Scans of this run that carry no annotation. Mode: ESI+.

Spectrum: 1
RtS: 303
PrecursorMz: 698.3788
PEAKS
157.0601 | 999
158.0632 | 75
194.0444 | 97
203.0491 | 36
227.1384 | 370
228.1412 | 59
238.0890 | 34
245.1490 | 51
249.0389 | 40
319.1177 | 76
342.1498 | 74
342.6520 | 33
368.1843 | 57
369.0710 | 97
377.1888 | 195
377.6907 | 100
386.1952 | 42
387.0825 | 53
414.1555 | 65
421.1390 | 46
439.1504 | 353
440.1527 | 82
457.1606 | 334
458.1649 | 75
509.2285 | 246
510.2314 | 72
527.2388 | 446
528.2422 | 121
//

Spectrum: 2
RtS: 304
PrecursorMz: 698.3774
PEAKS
157.0603 | 999
158.0629 | 62
194.0446 | 87
203.0495 | 45
227.1384 | 400
228.1410 | 47
238.0892 | 30
245.1487 | 48
249.0394 | 37
319.1175 | 68
342.1511 | 80
368.1854 | 57
369.0715 | 86
377.1889 | 187
377.6904 | 73
386.1943 | 39
387.0812 | 50
414.1544 | 54
421.1407 | 37
439.1500 | 341
440.1530 | 68
440.2433 | 39
457.1601 | 298
458.1628 | 57
509.2289 | 237
510.2314 | 60
527.2389 | 433
528.2418 | 107
//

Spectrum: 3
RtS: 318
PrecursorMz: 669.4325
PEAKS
111.1159 | 24
139.1113 | 191
141.1254 | 26
156.1382 | 48
157.1211 | 109
184.1308 | 35
185.1164 | 42
199.1438 | 105
202.1434 | 30
227.1387 | 249
228.1408 | 42
245.1491 | 999
246.1523 | 108
267.1329 | 46
335.2347 | 31
353.2476 | 155
354.2504 | 52
371.2581 | 199
372.2604 | 42
389.2714 | 52
425.2240 | 24
427.2449 | 24
429.2614 | 27
//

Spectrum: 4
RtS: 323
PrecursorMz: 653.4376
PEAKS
111.1164 | 43
113.1314 | 21
139.1109 | 218
140.1143 | 28
156.1376 | 49
157.1214 | 106
182.1182 | 21
184.1325 | 42
185.1154 | 39
199.1424 | 122
202.1439 | 38
227.1385 | 282
228.1415 | 39
245.1490 | 999
246.1512 | 124
353.2455 | 25
355.2626 | 40
411.1392 | 22
//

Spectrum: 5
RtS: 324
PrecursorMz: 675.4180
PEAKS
139.1108 | 23
180.1025 | 25
223.1427 | 39
245.1483 | 57
250.1032 | 138
251.1068 | 31
253.1417 | 23
267.1306 | 999
268.1327 | 130
269.1337 | 38
355.2617 | 35
429.2559 | 168
430.2655 | 36
431.2777 | 75
447.2692 | 29
//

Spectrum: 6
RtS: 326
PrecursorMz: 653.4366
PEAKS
86.0976 | 45
110.0693 | 33
113.1299 | 39
139.1111 | 182
156.1352 | 58
157.0591 | 42
157.1219 | 129
159.1136 | 49
185.1192 | 46
199.1416 | 116
227.1375 | 269
228.1390 | 50
245.1492 | 999
246.1469 | 122
301.1484 | 46
303.1636 | 38
325.1997 | 76
335.2394 | 58
351.2179 | 34
353.2339 | 189
354.2423 | 41
355.2647 | 105
356.2679 | 50
371.2610 | 119
389.2667 | 95
390.2680 | 55
421.1737 | 33
425.2369 | 52
//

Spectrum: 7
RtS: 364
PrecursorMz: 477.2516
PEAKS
147.1180 | 23
395.2256 | 20
413.2375 | 66
414.2413 | 36
431.2466 | 330
432.2490 | 101
449.2574 | 999
450.2608 | 299
451.2613 | 65
467.2663 | 44
475.3441 | 22
//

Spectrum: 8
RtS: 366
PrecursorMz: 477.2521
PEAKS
161.1311 | 23
395.2241 | 30
413.2353 | 121
414.2398 | 37
431.2480 | 408
432.2507 | 104
449.2580 | 999
450.2109 | 30
450.2612 | 330
451.2650 | 33
467.2707 | 21
475.2713 | 22
//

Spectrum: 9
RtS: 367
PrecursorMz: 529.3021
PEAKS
124.0743 | 27
180.1015 | 231
181.1037 | 25
221.0919 | 22
303.1694 | 48
334.1396 | 180
335.1415 | 31
386.2064 | 22
404.2182 | 999
405.2211 | 254
406.2230 | 36
//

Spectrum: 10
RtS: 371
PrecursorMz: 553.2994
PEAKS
148.0724 | 290
180.1018 | 45
184.0734 | 24
202.0832 | 999
203.0854 | 127
283.1749 | 24
325.1517 | 73
327.1669 | 361
328.1708 | 76
551.3256 | 24
//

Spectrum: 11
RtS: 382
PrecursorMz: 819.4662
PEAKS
301.1527 | 48
343.1672 | 291
344.1712 | 124
413.2688 | 54
429.2374 | 32
447.2388 | 40
465.2513 | 34
466.2339 | 540
467.2389 | 262
468.2487 | 999
469.2522 | 269
470.2553 | 53
567.2784 | 175
568.2888 | 483
569.2942 | 281
570.2992 | 90
591.3172 | 508
592.3214 | 217
593.3331 | 597
594.3384 | 219
595.3328 | 32
692.3665 | 202
693.3763 | 234
694.3820 | 749
695.3826 | 332
696.3875 | 67
817.4510 | 354
819.4651 | 566
//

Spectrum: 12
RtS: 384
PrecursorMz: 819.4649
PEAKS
343.1635 | 350
344.1719 | 162
345.1767 | 46
413.2656 | 53
447.2541 | 33
465.2506 | 36
466.2341 | 683
467.2359 | 303
468.2494 | 955
469.2519 | 311
470.2513 | 58
567.2800 | 275
568.2874 | 683
569.2946 | 431
570.3000 | 102
591.2676 | 85
591.3174 | 717
592.3256 | 231
593.3329 | 757
594.3368 | 282
595.3391 | 59
692.3684 | 331
693.3713 | 407
694.3807 | 999
695.3847 | 475
696.3870 | 114
817.4503 | 613
819.4660 | 569
//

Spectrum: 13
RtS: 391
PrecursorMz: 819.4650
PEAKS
301.1504 | 31
343.1107 | 28
343.1672 | 376
344.1717 | 143
415.2110 | 28
429.2649 | 24
466.2341 | 125
467.2440 | 87
468.2494 | 718
469.2540 | 260
470.2656 | 31
567.2802 | 63
568.2893 | 241
569.2957 | 307
570.3028 | 126
591.3193 | 146
592.3199 | 87
593.3337 | 558
594.3369 | 256
595.3365 | 47
692.3644 | 112
693.3780 | 103
694.3821 | 999
695.3829 | 466
696.3879 | 119
697.3879 | 30
817.4483 | 150
819.4673 | 599
//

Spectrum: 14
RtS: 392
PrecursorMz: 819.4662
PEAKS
329.1475 | 22
343.1650 | 342
344.1686 | 126
345.1732 | 31
437.1971 | 21
466.2358 | 91
467.2439 | 57
468.1930 | 26
468.2498 | 617
469.2542 | 190
470.2691 | 21
567.2809 | 79
568.2859 | 147
569.2965 | 315
570.2971 | 76
591.3192 | 140
592.3211 | 67
593.3353 | 452
594.3380 | 200
595.3522 | 27
692.3604 | 64
693.3730 | 72
694.3805 | 999
695.3129 | 31
695.3865 | 373
696.3902 | 90
817.4504 | 96
819.4651 | 415
//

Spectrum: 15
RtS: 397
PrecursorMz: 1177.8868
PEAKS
339.2681 | 50
357.2787 | 999
358.2819 | 256
359.2848 | 32
375.2893 | 187
376.2926 | 49
767.5837 | 27
785.5934 | 142
786.5972 | 76
//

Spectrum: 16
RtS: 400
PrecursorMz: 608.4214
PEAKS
135.1167 | 24
147.1150 | 23
149.1317 | 36
161.1300 | 25
175.1483 | 26
195.1353 | 47
221.1548 | 33
261.1810 | 33
275.2018 | 38
321.2558 | 22
339.2687 | 22
357.2789 | 999
358.2831 | 302
359.2829 | 41
394.2665 | 36
403.2693 | 28
412.2726 | 29
413.2380 | 40
421.2836 | 29
431.2467 | 197
432.2504 | 43
447.2456 | 83
448.2467 | 22
449.2591 | 458
450.2603 | 71
465.2522 | 24
467.2663 | 250
468.2723 | 66
//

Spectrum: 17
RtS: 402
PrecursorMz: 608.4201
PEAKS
161.1323 | 35
164.1532 | 24
175.1481 | 34
207.1375 | 24
215.1788 | 38
221.1539 | 26
248.1761 | 22
275.1984 | 60
339.2709 | 32
357.2780 | 999
358.2824 | 243
359.2803 | 33
394.2650 | 27
403.7735 | 32
412.2733 | 38
413.2349 | 43
414.2586 | 23
431.2470 | 121
432.2502 | 45
447.2438 | 52
448.2439 | 30
449.2561 | 419
450.2130 | 25
450.2619 | 76
451.2669 | 23
467.2674 | 218
468.2722 | 70
605.3462 | 27
//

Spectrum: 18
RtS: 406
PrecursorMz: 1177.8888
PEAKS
339.2676 | 45
357.2787 | 999
358.2822 | 258
359.2849 | 30
375.2892 | 183
376.2922 | 48
767.5843 | 23
785.5938 | 126
786.5970 | 68
//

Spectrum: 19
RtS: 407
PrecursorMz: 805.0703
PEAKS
357.2790 | 160
358.2824 | 44
413.2665 | 58
415.2820 | 999
416.2852 | 207
417.2896 | 29
433.2922 | 181
434.2953 | 34
608.4216 | 38
608.9236 | 32
//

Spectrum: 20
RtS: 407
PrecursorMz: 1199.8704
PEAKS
413.2664 | 22
415.2819 | 999
416.2851 | 245
417.2879 | 37
433.2925 | 160
434.2953 | 39
807.5752 | 187
808.5790 | 100
809.5815 | 24
//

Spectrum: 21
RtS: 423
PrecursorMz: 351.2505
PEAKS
123.0434 | 999
137.0581 | 78
149.0125 | 44
149.0589 | 69
163.0791 | 61
305.2464 | 58
307.1934 | 50
311.1851 | 139
312.1949 | 47
325.2048 | 143
329.1982 | 86
333.2386 | 100
343.2101 | 58
351.2509 | 767
//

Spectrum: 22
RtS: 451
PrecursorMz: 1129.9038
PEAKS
149.1316 | 29
163.1471 | 22
169.1209 | 25
177.1623 | 30
195.1377 | 32
209.1533 | 30
223.1693 | 23
245.2266 | 28
249.1852 | 26
263.1996 | 26
323.2724 | 35
341.2840 | 135
342.2875 | 34
359.2946 | 999
360.2975 | 246
361.3003 | 27
//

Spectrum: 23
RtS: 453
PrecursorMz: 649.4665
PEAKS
149.0952 | 73
335.2157 | 62
646.4532 | 55
647.4509 | 205
649.4662 | 999
//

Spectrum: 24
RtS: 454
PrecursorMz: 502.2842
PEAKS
124.0389 | 22
397.2454 | 41
415.2479 | 167
416.2533 | 33
433.2619 | 502
434.2653 | 134
435.2661 | 29
451.2737 | 999
452.2765 | 179
453.2794 | 29
499.3340 | 34
499.3753 | 70
500.3786 | 28
//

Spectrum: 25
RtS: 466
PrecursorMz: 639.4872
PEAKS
251.1614 | 35
321.2042 | 48
339.2215 | 502
340.2260 | 112
341.2116 | 54
343.2236 | 42
354.2064 | 32
355.2171 | 38
357.2306 | 999
358.2360 | 158
373.2267 | 82
375.2417 | 466
376.2443 | 106
607.4558 | 26
639.4841 | 218
//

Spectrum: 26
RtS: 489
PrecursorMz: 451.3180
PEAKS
145.0276 | 79
177.0540 | 258
451.3171 | 999
//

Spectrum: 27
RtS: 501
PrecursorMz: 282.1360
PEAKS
193.0845 | 29
194.0845 | 35
196.0975 | 28
200.0842 | 120
201.0911 | 122
202.1021 | 46
203.1043 | 28
206.0862 | 56
207.0913 | 292
208.0988 | 196
209.1087 | 98
214.0991 | 365
215.1066 | 437
216.1155 | 103
217.1244 | 37
220.1027 | 31
221.1066 | 118
222.1158 | 999
223.1189 | 242
228.1020 | 55
229.1224 | 233
231.1188 | 265
232.1018 | 30
234.1118 | 28
235.1073 | 37
243.1219 | 89
252.1253 | 846
253.1215 | 28
//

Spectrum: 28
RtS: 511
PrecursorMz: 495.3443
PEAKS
98.9843 | 25
133.0847 | 29
140.0662 | 28
155.0112 | 79
173.0195 | 27
283.1811 | 25
413.3222 | 36
451.3224 | 38
452.3203 | 37
453.3329 | 236
454.3404 | 76
455.3578 | 47
493.3247 | 57
495.3434 | 999
//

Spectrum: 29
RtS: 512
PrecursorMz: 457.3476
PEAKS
149.0932 | 52
165.0910 | 376
177.0920 | 49
205.1205 | 64
454.3388 | 239
455.3518 | 695
457.3499 | 999
//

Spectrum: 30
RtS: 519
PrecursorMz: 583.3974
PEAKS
140.0678 | 39
209.1146 | 999
210.1188 | 78
337.2039 | 38
397.2733 | 194
580.2570 | 38
581.3098 | 65
583.3987 | 511
//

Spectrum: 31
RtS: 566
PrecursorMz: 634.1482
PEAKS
167.0552 | 115
223.0632 | 342
224.0631 | 383
225.0582 | 428
227.0401 | 254
228.0442 | 134
283.0427 | 124
285.0063 | 240
286.0087 | 165
287.0035 | 180
299.0646 | 273
300.0608 | 342
301.0589 | 638
302.0606 | 236
303.0588 | 138
355.0705 | 311
356.0707 | 518
357.0655 | 898
358.0681 | 893
359.0256 | 136
359.0683 | 359
360.0331 | 146
361.0210 | 229
362.0263 | 241
373.0962 | 278
374.0998 | 129
375.0792 | 140
634.1516 | 999
//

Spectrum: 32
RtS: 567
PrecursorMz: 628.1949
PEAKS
73.0470 | 103
91.0564 | 66
149.0435 | 60
167.0535 | 80
223.0631 | 639
224.0636 | 110
225.0428 | 302
226.0429 | 56
266.9988 | 76
281.0497 | 103
285.0095 | 403
286.0098 | 136
287.0081 | 88
297.0818 | 99
299.0611 | 640
300.0626 | 148
301.0601 | 79
303.0198 | 50
355.0689 | 999
356.0703 | 373
357.0674 | 185
359.0268 | 255
360.0294 | 100
361.0256 | 69
371.0998 | 245
372.1030 | 73
373.0813 | 53
429.0899 | 102
//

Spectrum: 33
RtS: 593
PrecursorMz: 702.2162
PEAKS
73.0478 | 80
91.0570 | 57
149.0445 | 59
167.0551 | 143
223.0631 | 534
224.0638 | 118
225.0428 | 187
281.0525 | 115
285.0096 | 338
286.0095 | 88
287.0099 | 59
297.0835 | 97
299.0614 | 589
300.0620 | 180
301.0607 | 103
355.0703 | 999
356.0712 | 417
357.0671 | 222
359.0282 | 491
360.0291 | 132
361.0308 | 99
371.1013 | 287
372.1010 | 111
373.0912 | 83
429.0879 | 243
430.0870 | 108
431.0877 | 92
445.1141 | 78
//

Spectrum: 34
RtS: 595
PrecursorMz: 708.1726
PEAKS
149.0456 | 127
168.0553 | 119
223.0621 | 272
224.0616 | 200
225.0533 | 201
226.0587 | 118
285.0084 | 114
287.0061 | 164
299.0627 | 321
300.0611 | 270
301.0610 | 386
355.0695 | 259
356.0699 | 507
357.0680 | 705
358.0677 | 363
359.0279 | 178
359.0692 | 146
360.0314 | 192
361.0267 | 332
362.0280 | 166
372.1011 | 190
373.0954 | 175
430.0854 | 108
431.0827 | 251
432.0797 | 160
706.1505 | 237
706.4864 | 384
708.1708 | 999
//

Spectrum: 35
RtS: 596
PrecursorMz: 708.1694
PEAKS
91.0602 | 145
223.0633 | 341
224.0636 | 149
225.0600 | 226
285.0131 | 203
287.0092 | 168
288.0084 | 180
297.0839 | 129
299.0667 | 205
300.0643 | 131
301.0573 | 426
302.0541 | 149
355.0712 | 346
356.0685 | 438
357.0681 | 822
358.0634 | 463
359.0248 | 119
359.0628 | 135
361.0258 | 305
362.0255 | 220
373.0932 | 236
374.1034 | 160
430.0877 | 162
431.0923 | 171
432.0854 | 119
706.1514 | 332
706.4833 | 356
708.1651 | 999
//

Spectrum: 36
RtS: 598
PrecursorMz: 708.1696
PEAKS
223.0661 | 289
224.0646 | 139
225.0554 | 144
285.0101 | 188
287.0074 | 135
298.0811 | 116
299.0597 | 143
300.0597 | 188
301.0572 | 285
302.0617 | 205
355.0683 | 230
356.0694 | 405
357.0667 | 700
358.0660 | 290
359.0266 | 120
359.0654 | 102
361.0247 | 248
362.0301 | 151
363.0220 | 110
371.1024 | 137
373.0970 | 260
389.2511 | 88
430.0956 | 213
431.0847 | 93
432.0809 | 112
706.1488 | 349
706.4826 | 271
708.1644 | 999
//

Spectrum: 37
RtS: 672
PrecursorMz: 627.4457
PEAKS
90.9744 | 323
167.0536 | 286
186.1201 | 260
223.0617 | 336
226.9506 | 280
299.0690 | 533
313.2001 | 326
355.0717 | 999
359.0237 | 296
389.2521 | 956
447.2936 | 626
505.3344 | 413
525.3538 | 529
563.3832 | 543
564.3825 | 253
621.4158 | 626
624.0339 | 626
625.4220 | 330
//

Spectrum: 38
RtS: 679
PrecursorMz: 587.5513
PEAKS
90.9743 | 35
158.9635 | 29
587.5508 | 999
//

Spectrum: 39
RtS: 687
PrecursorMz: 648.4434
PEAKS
117.0902 | 65
175.1314 | 45
226.9507 | 35
342.2148 | 32
380.2540 | 41
389.2434 | 55
409.2589 | 32
438.2856 | 64
447.2929 | 73
467.3073 | 50
467.8104 | 28
496.3269 | 53
505.3314 | 46
524.3522 | 26
563.3848 | 37
621.4279 | 36
646.4266 | 27
648.4474 | 999
//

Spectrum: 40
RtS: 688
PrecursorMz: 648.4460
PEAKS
99.0809 | 33
107.9688 | 40
117.0896 | 39
313.1989 | 38
331.2091 | 31
371.2382 | 31
380.2469 | 52
389.2524 | 115
409.2723 | 44
409.7739 | 46
438.2951 | 67
438.7949 | 38
447.2964 | 133
467.3126 | 56
467.8122 | 50
496.3346 | 45
505.3291 | 63
525.3582 | 48
554.8690 | 32
563.3780 | 83
564.3788 | 32
621.4216 | 77
646.4304 | 48
648.4437 | 999
//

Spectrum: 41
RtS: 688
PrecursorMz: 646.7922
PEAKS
115.0754 | 412
117.0897 | 450
175.1316 | 350
186.1248 | 441
331.2081 | 362
342.2191 | 320
371.2396 | 408
380.2476 | 999
389.2469 | 749
408.7748 | 404
409.2600 | 699
429.2843 | 370
438.2932 | 662
447.2992 | 828
448.3026 | 420
467.3056 | 612
505.3373 | 766
621.4172 | 841
622.4332 | 316
//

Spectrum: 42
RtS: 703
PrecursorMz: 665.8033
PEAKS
87.0439 | 172
90.9766 | 326
117.0905 | 282
158.9641 | 379
175.1324 | 254
203.1310 | 133
226.9499 | 999
233.1760 | 159
313.1951 | 126
380.2584 | 167
389.2561 | 172
409.2726 | 326
447.2939 | 241
467.3053 | 287
467.8056 | 184
505.3370 | 212
563.3839 | 231
663.4308 | 203
//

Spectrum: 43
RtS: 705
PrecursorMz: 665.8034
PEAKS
90.9768 | 276
108.0867 | 150
117.0903 | 364
158.9642 | 999
162.9980 | 168
175.1323 | 303
186.1234 | 176
226.9507 | 850
313.2067 | 166
389.2514 | 240
438.2906 | 256
447.2962 | 485
467.3072 | 256
495.3258 | 184
496.3258 | 207
496.8347 | 227
505.3308 | 307
506.3448 | 190
525.3506 | 239
563.3723 | 233
621.4122 | 283
663.4503 | 268
//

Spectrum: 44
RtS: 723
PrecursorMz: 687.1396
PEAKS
157.1033 | 73
175.1339 | 84
186.1232 | 66
216.9245 | 65
226.9487 | 80
380.2496 | 96
447.2958 | 57
466.3044 | 59
496.8342 | 60
505.3338 | 125
563.3743 | 66
679.4413 | 65
685.4423 | 70
687.1391 | 999
//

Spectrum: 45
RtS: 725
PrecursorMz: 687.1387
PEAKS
90.9775 | 86
158.9617 | 90
226.9516 | 131
313.2047 | 72
380.2476 | 54
389.2509 | 52
409.2748 | 50
447.2950 | 72
467.3091 | 134
467.8074 | 96
496.3417 | 62
505.3376 | 47
525.8483 | 57
554.3702 | 60
679.4636 | 110
685.4330 | 101
687.1390 | 999
//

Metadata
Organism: Rattus norvegicus
Mass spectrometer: impact
Material: cecal content
Method: C18 reversed-phase UHPLC, positive mode, Bruker maXis Impact
